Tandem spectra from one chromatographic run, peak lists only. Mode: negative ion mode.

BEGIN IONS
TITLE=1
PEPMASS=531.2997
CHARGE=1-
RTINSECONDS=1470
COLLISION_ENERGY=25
202.044 5
202.079 100
202.101 10
202.108 5
531.301 24
END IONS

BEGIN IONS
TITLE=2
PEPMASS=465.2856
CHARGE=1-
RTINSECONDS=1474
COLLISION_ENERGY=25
202.050 8
202.079 100
202.101 9
202.108 3
202.114 3
202.889 3
465.287 8
END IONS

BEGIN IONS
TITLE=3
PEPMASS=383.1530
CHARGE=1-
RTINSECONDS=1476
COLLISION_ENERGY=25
96.960 39
98.956 2
202.045 3
202.050 6
202.079 67
202.101 7
202.108 2
383.153 100
END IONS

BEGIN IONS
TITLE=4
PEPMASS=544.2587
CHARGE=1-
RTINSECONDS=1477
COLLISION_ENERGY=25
201.071 2
202.044 4
202.050 6
202.079 100
202.101 10
202.107 4
202.887 2
464.302 2
544.261 13
END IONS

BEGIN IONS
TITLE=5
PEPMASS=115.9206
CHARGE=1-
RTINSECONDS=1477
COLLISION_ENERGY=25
97.931 14
99.925 67
115.920 100
END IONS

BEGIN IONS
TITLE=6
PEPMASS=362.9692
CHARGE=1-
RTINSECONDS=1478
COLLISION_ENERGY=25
118.992 17
168.989 51
202.079 100
202.101 10
202.108 6
202.887 3
318.980 42
319.982 2
END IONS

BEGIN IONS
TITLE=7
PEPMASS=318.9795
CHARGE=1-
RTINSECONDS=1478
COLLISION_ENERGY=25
118.992 37
168.989 84
169.993 4
202.038 4
202.079 100
202.101 11
202.107 6
202.114 4
202.888 4
318.980 54
END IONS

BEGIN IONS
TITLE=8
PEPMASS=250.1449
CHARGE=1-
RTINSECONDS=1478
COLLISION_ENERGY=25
150.939 3
202.079 100
202.096 13
202.101 11
202.108 6
202.113 3
202.885 3
250.145 43
END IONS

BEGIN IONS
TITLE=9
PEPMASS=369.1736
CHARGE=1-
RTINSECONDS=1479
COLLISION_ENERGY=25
202.032 3
202.043 3
202.050 6
202.079 100
202.101 9
202.107 4
202.113 3
202.888 2
369.174 11
END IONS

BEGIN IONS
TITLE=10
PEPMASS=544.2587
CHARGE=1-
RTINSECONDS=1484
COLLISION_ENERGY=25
201.071 2
202.050 8
202.079 100
202.101 9
202.114 3
202.889 2
464.302 5
544.259 48
END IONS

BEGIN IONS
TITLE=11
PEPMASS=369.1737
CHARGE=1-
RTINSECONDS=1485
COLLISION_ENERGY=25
202.050 8
202.079 100
202.101 11
202.114 3
369.174 17
END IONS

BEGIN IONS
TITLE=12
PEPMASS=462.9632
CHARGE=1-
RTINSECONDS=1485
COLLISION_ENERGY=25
168.989 21
202.044 5
202.050 6
202.079 100
202.101 11
202.107 5
202.888 4
218.986 19
268.984 4
418.974 20
END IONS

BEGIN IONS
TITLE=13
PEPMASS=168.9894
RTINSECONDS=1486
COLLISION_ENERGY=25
51.038 3
69.037 3
116.028 3
133.008 3
154.084 3
168.989 100
END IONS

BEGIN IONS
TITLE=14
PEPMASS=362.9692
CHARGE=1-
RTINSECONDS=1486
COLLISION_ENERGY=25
118.992 12
150.938 2
168.989 48
202.079 100
202.101 11
202.107 5
202.115 4
202.888 3
318.980 35
319.983 4
END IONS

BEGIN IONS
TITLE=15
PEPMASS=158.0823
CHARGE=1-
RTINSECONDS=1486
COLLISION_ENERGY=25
55.389 16
58.244 15
73.812 16
74.314 16
97.239 16
101.647 18
136.224 15
139.073 16
141.212 16
158.082 100
END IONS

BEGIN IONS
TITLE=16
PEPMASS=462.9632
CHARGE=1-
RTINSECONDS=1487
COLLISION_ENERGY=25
168.989 10
202.079 100
202.101 10
218.986 8
418.974 2
END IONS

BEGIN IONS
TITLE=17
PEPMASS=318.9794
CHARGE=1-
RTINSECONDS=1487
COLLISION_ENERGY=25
118.992 40
168.989 100
202.079 53
202.101 7
202.107 2
318.980 95
END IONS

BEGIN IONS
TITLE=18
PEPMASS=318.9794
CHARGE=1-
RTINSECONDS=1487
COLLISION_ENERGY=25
118.992 42
150.937 2
168.989 100
169.993 6
202.079 96
202.101 10
202.107 5
202.114 4
318.980 72
END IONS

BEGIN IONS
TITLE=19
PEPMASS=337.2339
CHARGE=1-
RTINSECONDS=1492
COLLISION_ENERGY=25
202.050 8
202.079 100
202.101 9
202.114 4
END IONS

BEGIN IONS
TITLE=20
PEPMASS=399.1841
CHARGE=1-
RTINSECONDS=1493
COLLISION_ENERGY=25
100.933 4
116.928 7
202.043 6
202.079 100
202.101 11
202.108 5
202.888 3
381.174 5
399.185 19
END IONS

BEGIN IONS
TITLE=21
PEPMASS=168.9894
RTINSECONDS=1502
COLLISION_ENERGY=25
57.742 2
62.696 2
63.219 3
63.626 2
87.885 2
105.455 2
109.442 3
146.376 3
168.989 100
END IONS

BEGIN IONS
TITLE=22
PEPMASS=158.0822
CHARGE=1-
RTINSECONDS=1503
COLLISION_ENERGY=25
53.450 29
61.291 28
63.824 26
64.528 29
67.463 30
96.683 27
98.089 30
106.599 27
150.433 38
158.082 100
END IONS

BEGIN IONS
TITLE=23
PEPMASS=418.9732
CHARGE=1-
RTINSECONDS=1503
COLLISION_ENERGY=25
168.989 10
201.070 3
202.050 8
202.079 100
202.101 9
202.114 3
218.986 9
END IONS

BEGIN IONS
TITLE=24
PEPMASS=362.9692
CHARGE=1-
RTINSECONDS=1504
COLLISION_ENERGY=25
118.992 18
168.989 55
202.043 4
202.079 100
202.101 10
202.107 6
202.888 4
318.980 52
END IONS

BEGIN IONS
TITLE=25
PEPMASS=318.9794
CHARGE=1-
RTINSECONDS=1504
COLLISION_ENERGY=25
118.992 43
168.989 100
202.079 57
202.101 6
202.108 3
318.980 73
END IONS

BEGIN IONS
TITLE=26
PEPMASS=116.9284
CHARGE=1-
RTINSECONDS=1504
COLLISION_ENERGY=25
73.029 9
99.008 1
99.925 49
116.928 100
END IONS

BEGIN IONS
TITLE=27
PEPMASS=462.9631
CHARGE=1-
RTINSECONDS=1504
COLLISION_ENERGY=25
168.989 23
202.038 3
202.043 3
202.079 100
202.101 9
202.107 5
218.986 19
268.983 5
418.975 3
END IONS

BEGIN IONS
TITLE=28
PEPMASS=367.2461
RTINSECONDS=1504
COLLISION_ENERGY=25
202.043 6
202.079 100
202.101 10
202.108 4
202.888 3
299.259 21
300.263 3
367.247 11
END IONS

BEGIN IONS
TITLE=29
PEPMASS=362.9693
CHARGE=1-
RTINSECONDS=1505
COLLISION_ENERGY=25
118.992 14
168.989 44
202.043 4
202.079 100
202.096 13
202.101 12
202.108 7
202.889 3
318.980 51
319.983 5
END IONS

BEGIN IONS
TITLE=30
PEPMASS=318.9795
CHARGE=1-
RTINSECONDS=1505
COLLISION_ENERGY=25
118.992 40
168.989 100
169.993 6
202.079 100
202.096 13
202.101 10
202.108 7
202.120 2
318.980 76
END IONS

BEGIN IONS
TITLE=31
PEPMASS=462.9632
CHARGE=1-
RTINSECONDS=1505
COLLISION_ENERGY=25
168.989 9
202.079 100
202.101 9
202.107 5
202.887 3
218.986 7
418.974 7
419.978 2
END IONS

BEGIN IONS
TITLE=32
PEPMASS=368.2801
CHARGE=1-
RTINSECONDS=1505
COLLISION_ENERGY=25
202.043 7
202.079 100
202.101 11
202.107 5
202.889 3
299.259 11
300.263 6
END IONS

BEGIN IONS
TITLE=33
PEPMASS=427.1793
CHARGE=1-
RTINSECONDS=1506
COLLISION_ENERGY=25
202.079 100
202.101 8
202.108 5
202.119 2
427.180 13
END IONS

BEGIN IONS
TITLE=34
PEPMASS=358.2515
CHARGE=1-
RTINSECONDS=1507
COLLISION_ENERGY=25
202.037 3
202.050 8
202.079 100
202.101 11
202.114 3
202.888 3
END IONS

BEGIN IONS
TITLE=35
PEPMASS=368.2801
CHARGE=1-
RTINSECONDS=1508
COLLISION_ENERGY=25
202.043 6
202.079 100
202.101 10
202.108 5
202.887 4
END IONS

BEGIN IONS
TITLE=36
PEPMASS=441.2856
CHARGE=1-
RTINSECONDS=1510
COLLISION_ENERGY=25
202.079 100
202.101 10
202.107 6
441.287 5
END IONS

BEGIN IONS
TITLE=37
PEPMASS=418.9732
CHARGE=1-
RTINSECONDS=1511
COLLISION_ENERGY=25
168.989 12
202.079 100
202.101 10
202.107 4
202.888 3
218.986 12
268.984 3
418.974 13
END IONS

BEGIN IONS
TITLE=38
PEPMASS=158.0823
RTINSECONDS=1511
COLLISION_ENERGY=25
54.453 18
67.294 20
69.191 20
82.312 17
83.572 18
89.440 20
95.218 18
99.440 18
115.715 22
158.082 100
END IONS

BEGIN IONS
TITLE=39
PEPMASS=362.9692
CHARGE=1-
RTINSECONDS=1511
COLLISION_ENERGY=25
118.992 19
168.989 53
202.050 4
202.079 100
202.101 11
202.107 6
202.888 4
318.980 36
319.983 3
END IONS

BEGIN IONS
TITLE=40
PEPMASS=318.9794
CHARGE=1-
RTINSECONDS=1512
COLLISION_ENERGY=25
118.992 45
168.989 100
202.079 69
202.101 7
202.107 4
318.980 80
END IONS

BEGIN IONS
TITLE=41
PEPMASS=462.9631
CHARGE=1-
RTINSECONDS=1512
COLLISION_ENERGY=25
168.989 24
202.043 7
202.079 100
202.101 9
202.108 5
202.120 2
202.887 3
218.986 21
268.983 5
418.974 25
END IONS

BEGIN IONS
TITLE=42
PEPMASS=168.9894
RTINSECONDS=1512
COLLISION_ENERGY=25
56.785 3
58.739 3
63.248 3
86.804 3
116.073 3
144.951 3
157.585 3
168.989 100
END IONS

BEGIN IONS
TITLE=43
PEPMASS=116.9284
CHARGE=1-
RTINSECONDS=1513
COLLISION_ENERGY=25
73.029 10
99.925 54
116.928 100
END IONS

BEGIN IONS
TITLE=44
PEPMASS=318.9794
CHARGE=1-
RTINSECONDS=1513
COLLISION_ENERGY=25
118.992 44
168.989 100
169.993 4
201.071 3
202.079 94
202.096 12
202.101 10
202.107 5
202.888 3
318.980 64
END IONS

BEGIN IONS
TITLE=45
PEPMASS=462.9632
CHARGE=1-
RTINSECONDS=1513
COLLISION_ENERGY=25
168.989 9
202.012 2
202.044 7
202.079 100
202.101 11
202.107 5
202.890 3
218.986 6
END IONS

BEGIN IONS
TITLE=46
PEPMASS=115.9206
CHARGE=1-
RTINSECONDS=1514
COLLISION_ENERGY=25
63.016 4
97.931 9
99.925 63
115.920 100
END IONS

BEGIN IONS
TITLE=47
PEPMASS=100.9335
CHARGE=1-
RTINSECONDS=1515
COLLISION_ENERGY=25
70.604 8
83.931 11
87.396 7
100.933 100
END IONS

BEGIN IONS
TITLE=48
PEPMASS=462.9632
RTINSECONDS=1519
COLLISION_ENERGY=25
168.989 18
202.044 5
202.050 7
202.079 100
202.101 10
202.107 4
202.887 3
218.986 16
268.983 3
418.974 21
END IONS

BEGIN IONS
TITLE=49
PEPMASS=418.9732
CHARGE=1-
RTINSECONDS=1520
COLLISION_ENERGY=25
168.989 11
202.043 5
202.079 100
202.101 11
202.108 5
218.986 9
418.974 10
END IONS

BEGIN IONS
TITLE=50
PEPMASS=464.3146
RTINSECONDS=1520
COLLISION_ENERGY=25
196.038 4
202.043 5
202.050 7
202.079 100
202.101 11
202.107 3
267.270 2
464.315 31
END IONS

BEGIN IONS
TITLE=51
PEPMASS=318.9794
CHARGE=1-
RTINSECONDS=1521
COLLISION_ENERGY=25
118.992 39
168.989 100
202.079 59
202.101 7
202.108 3
318.980 76
END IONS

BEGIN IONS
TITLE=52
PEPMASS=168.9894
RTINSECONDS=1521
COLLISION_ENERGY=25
53.553 3
57.787 2
85.308 3
86.749 3
92.085 2
93.168 2
111.230 2
139.163 3
149.273 3
168.989 100
END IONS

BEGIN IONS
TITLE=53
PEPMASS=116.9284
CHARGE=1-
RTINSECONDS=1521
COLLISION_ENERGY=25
72.088 2
73.029 9
99.925 52
100.926 13
102.060 1
116.928 100
END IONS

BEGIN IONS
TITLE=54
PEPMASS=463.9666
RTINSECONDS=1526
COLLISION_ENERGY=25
168.989 8
196.038 7
202.044 5
202.050 6
202.079 100
202.101 11
202.107 5
202.887 3
218.986 7
267.270 3
END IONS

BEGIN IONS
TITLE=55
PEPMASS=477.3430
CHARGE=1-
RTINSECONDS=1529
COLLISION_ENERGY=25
202.050 8
202.079 100
202.101 11
202.107 3
202.114 3
END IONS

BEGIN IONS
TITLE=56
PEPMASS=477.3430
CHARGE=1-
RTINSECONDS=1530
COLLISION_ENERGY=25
202.038 3
202.043 2
202.079 100
202.101 10
202.108 5
202.113 3
202.887 3
END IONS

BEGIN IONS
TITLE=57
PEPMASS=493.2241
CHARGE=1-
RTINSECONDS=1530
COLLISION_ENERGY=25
202.079 100
202.101 12
202.107 4
493.225 19
END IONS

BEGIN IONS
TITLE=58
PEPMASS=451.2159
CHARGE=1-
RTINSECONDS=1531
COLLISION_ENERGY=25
202.043 5
202.079 100
202.101 10
202.108 5
202.888 3
451.217 9
END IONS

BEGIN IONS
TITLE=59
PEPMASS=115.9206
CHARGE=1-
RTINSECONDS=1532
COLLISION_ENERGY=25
60.081 4
97.931 7
99.925 52
115.920 100
END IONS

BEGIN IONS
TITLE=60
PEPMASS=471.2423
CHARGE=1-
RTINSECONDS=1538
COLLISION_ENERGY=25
96.960 6
202.079 5
471.242 100
END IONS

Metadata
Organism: Homo sapiens
Mass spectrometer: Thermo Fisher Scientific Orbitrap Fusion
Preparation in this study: Milk and stool extracted with ice-cold methanol (stool in methanol:water 1:1, bead-beaten), diluted 1:10; reversed-phase Luna C18 LC, Orbitrap Fusion, positive and negative mode, 120,000 resolution.
This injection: clinical group: maternal vitamin D deficient (25-D <20 ng/mL); extract: methanol; material: infant stool; vitamin d status: Low; chromatography: Reversed phase; Phenomenex Luna C18 (100 mm x 1 mm, 3-micron, 100 angstrom Pore)
Data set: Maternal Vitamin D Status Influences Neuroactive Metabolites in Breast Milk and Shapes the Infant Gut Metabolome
